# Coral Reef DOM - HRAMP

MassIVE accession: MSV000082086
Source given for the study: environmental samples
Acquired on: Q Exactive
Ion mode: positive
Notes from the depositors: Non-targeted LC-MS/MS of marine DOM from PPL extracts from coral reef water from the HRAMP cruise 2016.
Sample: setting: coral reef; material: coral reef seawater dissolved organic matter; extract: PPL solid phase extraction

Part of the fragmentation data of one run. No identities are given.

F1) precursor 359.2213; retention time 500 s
81.070 [5] | 85.065 [10] | 93.070 [8] | 105.070 [6] | 111.081 [11] | 115.087 [11] | 119.086 [3] | 147.081 [9] | 154.123 [5] | 155.086 [9] | 159.081 [5] | 159.117 [8] | 169.102 [10] | 171.117 [7] | 185.133 [5] | 187.112 [16] | 189.127 [7] | 197.133 [41] | 199.112 [14] | 211.148 [15] | 213.127 [7] | 215.143 [14] | 221.133 [17] | 229.159 [5] | 239.143 [40] | 239.180 [10] | 240.233 [3] | 241.159 [5] | 253.194 [9] | 257.153 [7] | 257.189 [5] | 281.190 [14] | 299.200 [13] | 341.174 [4] | 341.212 [9] | 359.221 [100]

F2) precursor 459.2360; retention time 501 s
339.193 [100] | 399.214 [46] | 459.235 [35]

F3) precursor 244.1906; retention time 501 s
81.070 [5] | 83.086 [8] | 93.070 [6] | 95.085 [4] | 97.065 [3] | 107.086 [4] | 111.080 [4] | 121.101 [4] | 149.133 [26] | 159.117 [5] | 166.159 [19] | 167.143 [13] | 177.127 [4] | 184.170 [6] | 194.154 [4] | 212.165 [100]

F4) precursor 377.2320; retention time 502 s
81.070 [5] | 85.065 [38] | 107.085 [6] | 111.080 [5] | 119.086 [6] | 145.101 [4] | 157.102 [5] | 159.117 [6] | 161.096 [4] | 171.118 [6] | 173.096 [5] | 175.112 [6] | 187.112 [15] | 189.128 [7] | 197.133 [22] | 199.112 [6] | 211.147 [6] | 213.128 [6] | 215.143 [5] | 221.133 [7] | 223.148 [4] | 225.128 [5] | 239.143 [17] | 253.196 [5] | 257.188 [4] | 281.189 [14] | 299.166 [5] | 299.200 [17] | 313.178 [5] | 317.210 [6] | 341.174 [6] | 341.213 [11] | 345.167 [5] | 359.183 [21] | 359.222 [43] | 377.231 [100]

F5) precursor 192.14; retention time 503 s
91.054 [4] | 100.076 [4] | 119.049 [88] | 128.019 [12] | 133.065 [8] | 192.138 [100]

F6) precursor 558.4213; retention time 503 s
101.096 [5] | 115.076 [10] | 117.091 [100] | 175.133 [42] | 233.175 [13] | 291.215 [4] | 447.348 [4] | 541.391 [5]

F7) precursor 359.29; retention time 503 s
81.070 [5] | 93.070 [3] | 95.086 [4] | 105.070 [3] | 109.102 [3] | 111.080 [3] | 115.087 [100] | 116.071 [5] | 121.101 [3] | 145.101 [4] | 157.101 [5] | 169.101 [3] | 171.116 [4] | 187.112 [3] | 197.133 [13] | 211.148 [4] | 215.143 [5] | 239.144 [11] | 240.232 [4] | 281.188 [4] | 323.267 [8] | 341.174 [11] | 341.212 [4] | 341.281 [19] | 359.286 [12]

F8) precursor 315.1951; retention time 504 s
93.070 [3] | 95.085 [4] | 105.034 [20] | 107.086 [4] | 109.101 [6] | 133.101 [4] | 135.081 [4] | 149.060 [92] | 159.117 [4] | 171.115 [4] | 173.134 [3] | 185.132 [6] | 195.117 [5] | 211.147 [5] | 223.148 [5] | 255.137 [4] | 269.152 [4] | 297.150 [10] | 297.184 [24] | 315.194 [100]

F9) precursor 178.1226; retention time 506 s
88.022 [1] | 91.054 [11] | 119.049 [41] | 178.123 [100]

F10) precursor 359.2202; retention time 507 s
93.070 [4] | 107.085 [3] | 143.085 [3] | 145.101 [3] | 157.101 [2] | 171.116 [3] | 175.076 [2] | 215.141 [2] | 225.127 [2] | 256.229 [3] | 267.174 [3] | 313.177 [2] | 313.214 [4] | 341.210 [5] | 359.220 [100]

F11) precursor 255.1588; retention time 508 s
95.086 [5] | 109.101 [15] | 125.096 [4] | 135.081 [3] | 137.096 [6] | 139.075 [11] | 149.133 [10] | 151.148 [10] | 167.143 [7] | 191.143 [4] | 193.159 [3] | 195.138 [100] | 255.159 [13]

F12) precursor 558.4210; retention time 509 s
99.080 [5] | 115.075 [14] | 117.091 [100] | 175.133 [39] | 233.175 [17] | 447.348 [9]

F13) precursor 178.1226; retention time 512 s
88.022 [1] | 91.054 [12] | 119.049 [40] | 178.123 [100]

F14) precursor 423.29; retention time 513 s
81.070 [3] | 95.085 [3] | 107.085 [4] | 109.101 [4] | 145.102 [3] | 163.110 [3] | 240.232 [100]

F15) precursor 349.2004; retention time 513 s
81.070 [4] | 85.065 [4] | 95.085 [7] | 107.086 [7] | 109.064 [5] | 117.069 [4] | 119.086 [4] | 121.101 [4] | 123.081 [4] | 130.159 [5] | 133.102 [5] | 145.101 [4] | 147.117 [5] | 149.134 [4] | 151.075 [4] | 157.101 [6] | 159.116 [4] | 161.096 [4] | 161.132 [5] | 171.118 [6] | 173.096 [5] | 173.132 [4] | 183.117 [5] | 187.111 [5] | 199.112 [4] | 201.127 [4] | 243.138 [4] | 271.133 [4] | 271.168 [7] | 285.184 [14] | 289.181 [4] | 303.192 [5] | 313.179 [5] | 317.174 [6] | 331.191 [21] | 349.199 [100]

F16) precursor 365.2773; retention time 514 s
126.052 [41] | 240.232 [27] | 262.214 [41] | 307.271 [54] | 365.277 [100]

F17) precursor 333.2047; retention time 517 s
79.055 [5] | 81.070 [25] | 83.086 [4] | 93.070 [12] | 95.085 [27] | 97.064 [4] | 107.086 [19] | 109.101 [16] | 119.085 [7] | 121.101 [16] | 123.080 [6] | 123.117 [5] | 131.086 [5] | 133.101 [14] | 135.117 [6] | 143.085 [5] | 145.101 [5] | 147.116 [5] | 149.060 [4] | 157.101 [14] | 159.117 [7] | 161.096 [5] | 161.132 [6] | 165.128 [5] | 171.117 [4] | 173.132 [5] | 187.111 [4] | 187.148 [4] | 231.138 [5] | 261.221 [5] | 279.230 [16] | 287.200 [14] | 297.185 [7] | 315.158 [7] | 315.194 [20] | 333.204 [100]

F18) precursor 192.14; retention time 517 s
100.024 [3] | 100.075 [6] | 105.070 [4] | 108.081 [19] | 110.009 [4] | 119.049 [90] | 128.019 [20] | 133.065 [12] | 146.030 [3] | 192.138 [100]

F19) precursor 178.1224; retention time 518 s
91.054 [11] | 119.049 [43] | 122.060 [1] | 178.123 [100]

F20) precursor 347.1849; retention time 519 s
80.948 [5] | 105.070 [4] | 107.085 [3] | 111.080 [3] | 121.101 [12] | 145.101 [6] | 147.117 [3] | 157.101 [5] | 159.117 [30] | 161.132 [11] | 171.117 [4] | 173.133 [5] | 183.117 [4] | 185.132 [3] | 187.112 [5] | 189.091 [4] | 199.111 [3] | 199.148 [5] | 201.127 [14] | 203.107 [3] | 205.122 [14] | 209.132 [4] | 219.138 [4] | 221.153 [5] | 229.121 [18] | 245.154 [5] | 247.133 [12] | 255.175 [4] | 269.152 [3] | 283.167 [5] | 287.164 [14] | 301.179 [4] | 311.162 [4] | 329.173 [19] | 329.208 [4] | 347.184 [100]

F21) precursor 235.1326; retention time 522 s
86.079 [2] | 93.070 [5] | 95.085 [3] | 96.981 [2] | 102.070 [2] | 105.070 [10] | 107.085 [3] | 109.065 [3] | 109.101 [4] | 119.085 [11] | 123.044 [2] | 123.080 [3] | 131.086 [4] | 133.101 [11] | 136.089 [4] | 137.096 [4] | 145.101 [4] | 147.081 [3] | 147.117 [10] | 149.097 [3] | 152.947 [11] | 157.102 [4] | 159.117 [5] | 161.096 [4] | 161.132 [11] | 170.957 [15] | 171.117 [4] | 173.132 [2] | 175.112 [53] | 175.148 [5] | 179.107 [12] | 189.127 [15] | 189.164 [3] | 217.122 [10] | 217.157 [5] | 235.133 [100]

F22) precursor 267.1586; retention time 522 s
99.044 [21] | 105.070 [6] | 107.086 [5] | 109.101 [4] | 119.085 [9] | 131.070 [5] | 133.101 [11] | 137.096 [8] | 147.117 [10] | 157.101 [5] | 161.096 [4] | 161.133 [5] | 165.091 [7] | 175.112 [33] | 189.127 [11] | 193.122 [9] | 207.138 [5] | 235.133 [100] | 249.149 [6] | 267.159 [13]

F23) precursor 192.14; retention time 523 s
91.054 [4] | 100.076 [5] | 110.009 [3] | 119.049 [84] | 128.019 [20] | 133.065 [11] | 146.030 [4] | 192.138 [100]

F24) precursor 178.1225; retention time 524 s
91.054 [12] | 119.049 [45] | 178.123 [100]

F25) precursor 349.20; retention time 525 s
81.070 [9] | 95.085 [9] | 99.044 [6] | 107.086 [8] | 109.065 [5] | 109.101 [9] | 119.086 [16] | 121.102 [15] | 133.102 [6] | 135.117 [5] | 145.101 [9] | 147.118 [5] | 155.085 [5] | 157.101 [6] | 159.116 [8] | 161.132 [5] | 163.112 [6] | 171.116 [5] | 173.133 [6] | 175.111 [5] | 187.112 [6] | 187.148 [7] | 191.107 [8] | 197.132 [7] | 227.144 [6] | 237.218 [5] | 253.157 [5] | 271.168 [7] | 285.185 [8] | 297.106 [5] | 303.193 [6] | 313.178 [8] | 317.173 [7] | 331.189 [22] | 331.227 [10] | 349.198 [100]

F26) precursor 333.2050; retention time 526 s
81.070 [16] | 95.085 [13] | 107.086 [8] | 109.065 [7] | 109.102 [6] | 119.085 [9] | 123.117 [6] | 125.060 [5] | 131.086 [7] | 135.080 [7] | 135.117 [5] | 145.101 [9] | 147.117 [7] | 149.096 [6] | 150.063 [8] | 157.100 [5] | 159.117 [7] | 171.117 [5] | 173.096 [5] | 173.132 [7] | 175.111 [6] | 185.132 [5] | 197.133 [5] | 199.148 [5] | 231.138 [6] | 241.160 [5] | 255.174 [5] | 269.192 [5] | 273.148 [6] | 287.166 [5] | 287.198 [9] | 297.184 [7] | 301.142 [5] | 301.177 [6] | 315.195 [20] | 333.204 [100]

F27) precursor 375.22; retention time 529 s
81.070 [7] | 95.050 [4] | 95.085 [6] | 119.086 [7] | 133.101 [6] | 147.117 [5] | 157.101 [5] | 159.117 [4] | 175.111 [8] | 193.122 [9] | 195.118 [4] | 222.875 [4] | 283.169 [4] | 297.144 [4] | 309.324 [3] | 311.200 [4] | 315.196 [6] | 320.186 [4] | 357.167 [4] | 357.206 [7] | 357.245 [4] | 375.215 [100]

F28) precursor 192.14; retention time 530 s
100.076 [7] | 119.049 [84] | 128.019 [23] | 133.065 [13] | 146.030 [4] | 192.138 [100]

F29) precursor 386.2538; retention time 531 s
87.044 [35] | 121.065 [32] | 133.086 [4] | 163.075 [13] | 177.127 [51] | 207.102 [100] | 219.138 [3] | 263.164 [21] | 313.164 [20]

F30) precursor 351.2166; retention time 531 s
81.070 [10] | 90.977 [32] | 93.070 [12] | 95.086 [56] | 105.070 [14] | 107.085 [13] | 109.101 [13] | 119.086 [11] | 121.101 [12] | 133.101 [11] | 135.116 [10] | 145.101 [13] | 147.116 [14] | 157.101 [10] | 159.117 [38] | 163.112 [8] | 165.091 [9] | 165.128 [9] | 171.117 [11] | 187.112 [9] | 187.148 [9] | 203.107 [11] | 205.123 [23] | 227.179 [10] | 231.138 [10] | 241.123 [8] | 255.174 [24] | 259.130 [8] | 273.185 [14] | 287.199 [56] | 297.183 [8] | 315.196 [73] | 315.230 [11] | 319.100 [8] | 333.209 [43] | 351.214 [100]
